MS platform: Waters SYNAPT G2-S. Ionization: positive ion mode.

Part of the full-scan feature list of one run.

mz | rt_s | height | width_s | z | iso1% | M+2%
137.988 | 18 | 3.5e2 | 10 | - | - | -
194.955 | 19 | 4.9e2 | 14 | - | - | -
308.218 | 26 | 2.2e3 | 4 | - | - | -
112.112 | 26 | 1.6e3 | 3 | - | - | -
189.047 | 27 | 5.6e3 | 5 | - | - | -
124.036 | 28 | 6.0e3 | 3 | - | - | -
143.042 | 28 | 5.0e3 | 7 | - | - | -
126.973 | 28 | 4.9e3 | 3 | - | - | -
198.987 | 28 | 4.0e3 | 3 | - | - | -
155.969 | 28 | 2.8e3 | 3 | - | - | -
251.160 | 28 | 1.4e3 | 5 | - | - | -
100.036 | 28 | 1.2e3 | 6 | - | - | -
125.987 | 28 | 9.3e2 | 4 | - | - | -
291.154 | 29 | 3.2e3 | 3 | - | - | -
273.145 | 29 | 3.0e3 | 3 | - | - | -
189.160 | 30 | 4.9e3 | 3 | - | - | -
347.122 | 30 | 4.8e3 | 3 | - | - | -
385.077 | 31 | 1.0e3 | 5 | - | - | -
112.052 | 32 | 3.1e3 | 4 | - | - | -
395.093 | 32 | 1.8e3 | 5 | - | - | -
250.093 | 32 | 1.5e3 | 6 | - | - | -
100.076 | 32 | 6.9e2 | 7 | - | - | -
689.212 | 33 | 4.8e3 | 4 | 1 | 28 | -
160.097 | 33 | 4.2e3 | 4 | - | - | -
251.113 | 33 | 1.3e3 | 5 | - | - | -
110.072 | 34 | 7.5e3 | 4 | - | - | -
171.077 | 34 | 6.4e3 | 4 | - | - | -
152.082 | 34 | 5.0e3 | 4 | - | - | -
129.103 | 34 | 4.0e3 | 4 | - | - | -
248.113 | 34 | 3.9e3 | 5 | - | - | -
125.071 | 34 | 2.6e3 | 5 | - | - | -
453.125 | 34 | 2.1e3 | 5 | - | - | -
277.089 | 34 | 1.7e3 | 8 | - | - | -
147.112 | 34 | 1.6e3 | 5 | - | - | -
351.069 | 34 | 1.6e3 | 5 | - | - | -
293.063 | 34 | 1.3e3 | 5 | - | - | -
244.166 | 34 | 7.7e2 | 6 | - | - | -
146.081 | 34 | 3.7e2 | 6 | - | - | -
170.092 | 35 | 5.6e3 | 6 | - | - | -
187.108 | 35 | 4.8e3 | 5 | - | - | -
245.113 | 35 | 3.6e3 | 6 | - | - | -
260.113 | 35 | 3.4e3 | 3 | - | - | -
156.077 | 35 | 3.2e3 | 5 | - | - | -
239.139 | 35 | 2.9e3 | 3 | - | - | -
351.176 | 35 | 2.8e3 | 3 | - | - | -
265.085 | 35 | 2.4e3 | 5 | - | - | -
112.076 | 35 | 1.9e3 | 7 | - | - | -
393.100 | 35 | 1.8e3 | 11 | - | - | -
228.098 | 35 | 1.8e3 | 3 | - | - | -
186.076 | 35 | 1.7e3 | 6 | - | - | -
318.130 | 35 | 1.6e3 | 3 | - | - | -
194.047 | 35 | 1.6e3 | 5 | - | - | -
197.053 | 35 | 1.6e3 | 4 | - | - | -
176.128 | 35 | 1.5e3 | 6 | - | - | -
261.109 | 35 | 1.4e3 | 3 | - | - | -
170.082 | 35 | 1.4e3 | 3 | - | - | -
241.119 | 35 | 1.3e3 | 3 | - | - | -
291.128 | 35 | 1.3e3 | 3 | - | - | -
146.027 | 35 | 1.3e3 | 9 | - | - | -
320.145 | 35 | 1.1e3 | 4 | - | - | -
325.113 | 35 | 1.1e3 | 5 | - | - | -
206.103 | 35 | 7.8e2 | 5 | - | - | -
260.055 | 35 | 7.2e2 | 5 | - | - | -
287.141 | 37 | 7.5e3 | 4 | - | - | -
124.087 | 37 | 7.3e3 | 5 | - | - | -
298.093 | 37 | 7.0e3 | 3 | - | - | -
110.060 | 37 | 6.8e3 | 3 | - | - | -
231.170 | 37 | 6.1e3 | 6 | - | - | -
166.098 | 37 | 5.1e3 | 4 | - | - | -
337.090 | 37 | 4.2e3 | 4 | - | - | -
162.022 | 37 | 3.7e3 | 3 | - | - | -
183.113 | 37 | 3.1e3 | 4 | - | - | -
291.155 | 37 | 2.5e3 | 4 | - | - | -
140.082 | 37 | 2.5e3 | 5 | - | - | -
333.163 | 37 | 2.5e3 | 4 | - | - | -
305.024 | 37 | 2.1e3 | 3 | - | - | -
324.095 | 37 | 2.0e3 | 5 | - | - | -
867.238 | 37 | 2.0e3 | 6 | - | - | -
227.065 | 37 | 1.9e3 | 5 | - | - | -
237.036 | 37 | 1.8e3 | 3 | - | - | -
308.122 | 37 | 1.8e3 | 5 | - | - | -
242.103 | 37 | 1.7e3 | 3 | - | - | -
363.069 | 37 | 1.6e3 | 3 | - | - | -
192.033 | 37 | 1.0e3 | 7 | - | - | -
286.091 | 37 | 1.0e3 | 6 | - | - | -
153.999 | 37 | 9.8e2 | 6 | - | - | -
219.097 | 37 | 9.0e2 | 10 | - | - | -
272.171 | 37 | 8.7e2 | 4 | - | - | -
276.119 | 37 | 5.5e2 | 5 | - | - | -
249.144 | 37 | 5.3e2 | 6 | - | - | -
189.087 | 38 | 8.2e3 | 5 | - | - | -
217.154 | 38 | 5.5e3 | 7 | - | - | -
172.060 | 38 | 4.5e3 | 3 | - | - | -
313.052 | 38 | 3.4e3 | 4 | - | - | -
101.060 | 38 | 3.3e3 | 4 | - | - | -
261.145 | 38 | 2.6e3 | 3 | - | - | -
343.063 | 38 | 2.0e3 | 3 | - | - | -
228.047 | 38 | 1.4e3 | 5 | - | - | -
287.133 | 38 | 1.3e3 | 10 | - | - | -
172.108 | 38 | 1.2e3 | 6 | - | - | -
158.027 | 38 | 9.0e2 | 5 | - | - | -
146.046 | 38 | 4.0e2 | 8 | - | - | -
167.093 | 39 | 8.3e3 | 4 | - | - | -
165.102 | 39 | 4.8e3 | 4 | - | - | -
133.061 | 39 | 4.3e3 | 3 | - | - | -
252.972 | 39 | 4.1e3 | 6 | - | - | -
268.946 | 39 | 3.8e3 | 6 | - | - | -
1029.290 | 39 | 3.3e3 | 6 | - | - | -
364.063 | 39 | 3.2e3 | 4 | - | - | -
391.026 | 39 | 2.4e3 | 5 | - | - | -
273.154 | 39 | 2.2e3 | 5 | - | - | -
115.050 | 39 | 2.0e3 | 5 | - | - | -
139.097 | 39 | 1.9e3 | 7 | - | - | -
426.063 | 39 | 1.8e3 | 8 | - | - | -
1013.317 | 39 | 1.7e3 | 6 | - | - | -
160.043 | 39 | 1.2e3 | 7 | - | - | -
362.016 | 39 | 8.4e2 | 4 | - | - | -
210.060 | 40 | 7.3e3 | 4 | - | - | -
186.022 | 40 | 6.3e3 | 5 | 1 | 12 | -
250.038 | 40 | 6.1e3 | 6 | 1 | 11 | -
341.047 | 40 | 5.9e3 | 4 | - | - | -
409.021 | 40 | 5.0e3 | 4 | 1 | 11 | -
393.983 | 40 | 4.5e3 | 4 | - | - | -
615.036 | 40 | 3.1e3 | 6 | - | - | -
389.020 | 40 | 2.6e3 | 3 | - | - | -
258.097 | 40 | 2.5e3 | 5 | - | - | -
204.032 | 40 | 2.2e3 | 8 | - | - | -
437.973 | 40 | 1.8e3 | 3 | - | - | -
232.027 | 40 | 1.3e3 | 6 | - | - | -
301.041 | 40 | 9.1e2 | 4 | - | - | -
126.022 | 40 | 6.4e2 | 6 | - | - | -
140.017 | 40 | 5.4e2 | 6 | - | - | -
134.045 | 40 | 4.5e2 | 6 | - | - | -
361.172 | 41 | 7.6e3 | 7 | 1 | 17 | -
171.077 | 41 | 7.2e3 | 4 | - | - | -
154.098 | 41 | 6.2e3 | 6 | - | - | -
195.076 | 41 | 3.0e3 | 4 | - | - | -
429.078 | 41 | 2.9e3 | 6 | 1 | 21 | -
214.071 | 41 | 2.3e3 | 4 | - | - | -
248.113 | 41 | 2.2e3 | 6 | - | - | -
160.061 | 41 | 1.8e3 | 7 | - | - | -
201.956 | 41 | 1.0e3 | 8 | - | - | -
287.159 | 41 | 9.9e2 | 4 | - | - | -
197.081 | 41 | 6.7e2 | 9 | - | - | -
290.136 | 41 | 5.7e2 | 11 | - | - | -
152.032 | 41 | 5.0e2 | 5 | - | - | -
306.118 | 41 | 4.4e2 | 9 | - | - | -
128.082 | 42 | 8.1e3 | 4 | - | - | -
321.116 | 42 | 8.0e3 | 5 | - | - | -
179.045 | 42 | 7.4e3 | 3 | - | - | -
121.040 | 42 | 7.0e3 | 3 | - | - | -
337.090 | 42 | 6.3e3 | 4 | - | - | -
104.071 | 42 | 6.2e3 | 3 | - | - | -
189.124 | 42 | 5.0e3 | 4 | - | - | -
185.092 | 42 | 4.0e3 | 5 | - | - | -
305.134 | 42 | 3.4e3 | 5 | - | - | -
175.119 | 42 | 2.8e3 | 4 | - | - | -
167.045 | 42 | 2.3e3 | 3 | - | - | -
241.129 | 42 | 2.2e3 | 10 | - | - | -
111.056 | 42 | 2.1e3 | 3 | - | - | -
705.185 | 42 | 1.7e3 | 3 | - | - | -
148.097 | 42 | 1.4e3 | 3 | - | - | -
190.107 | 42 | 1.2e3 | 6 | - | - | -
178.087 | 42 | 1.1e3 | 6 | - | - | -
156.066 | 43 | 8.4e3 | 3 | - | - | -
258.108 | 43 | 8.1e3 | 4 | - | - | -
124.040 | 43 | 7.4e3 | 3 | - | - | -
145.050 | 43 | 7.4e3 | 4 | - | - | -
137.046 | 43 | 6.9e3 | 3 | - | - | -
302.087 | 43 | 6.4e3 | 3 | - | - | -
142.087 | 43 | 6.3e3 | 3 | - | - | -
331.161 | 43 | 6.3e3 | 4 | - | - | -
348.071 | 43 | 5.4e3 | 4 | - | - | -
351.159 | 43 | 5.2e3 | 4 | - | - | -
244.118 | 43 | 5.1e3 | 3 | - | - | -
168.066 | 43 | 5.0e3 | 4 | - | - | -
112.051 | 43 | 4.8e3 | 4 | - | - | -
332.135 | 43 | 4.5e3 | 5 | - | - | -
172.097 | 43 | 4.3e3 | 4 | - | - | -
219.134 | 43 | 3.9e3 | 5 | - | - | -
152.071 | 43 | 3.8e3 | 4 | - | - | -
223.108 | 43 | 3.7e3 | 6 | - | - | -
203.139 | 43 | 3.7e3 | 4 | - | - | -
154.087 | 43 | 3.6e3 | 5 | - | - | -
216.123 | 43 | 3.6e3 | 4 | - | - | -
156.102 | 43 | 3.4e3 | 5 | - | - | -
154.050 | 43 | 2.7e3 | 3 | - | - | -
242.113 | 43 | 2.5e3 | 3 | - | - | -
137.060 | 43 | 2.5e3 | 6 | - | - | -
125.071 | 43 | 2.1e3 | 7 | - | - | -
167.082 | 43 | 2.1e3 | 6 | - | - | -
127.087 | 43 | 2.0e3 | 11 | - | - | -
275.160 | 43 | 1.6e3 | 7 | - | - | -
375.150 | 43 | 1.4e3 | 7 | - | - | -
106.029 | 43 | 1.3e3 | 6 | - | - | -
108.045 | 43 | 1.2e3 | 5 | - | - | -
239.102 | 43 | 1.1e3 | 9 | - | - | -
198.038 | 43 | 1.1e3 | 6 | - | - | -
302.134 | 43 | 9.8e2 | 9 | - | - | -
230.103 | 43 | 9.8e2 | 6 | - | - | -
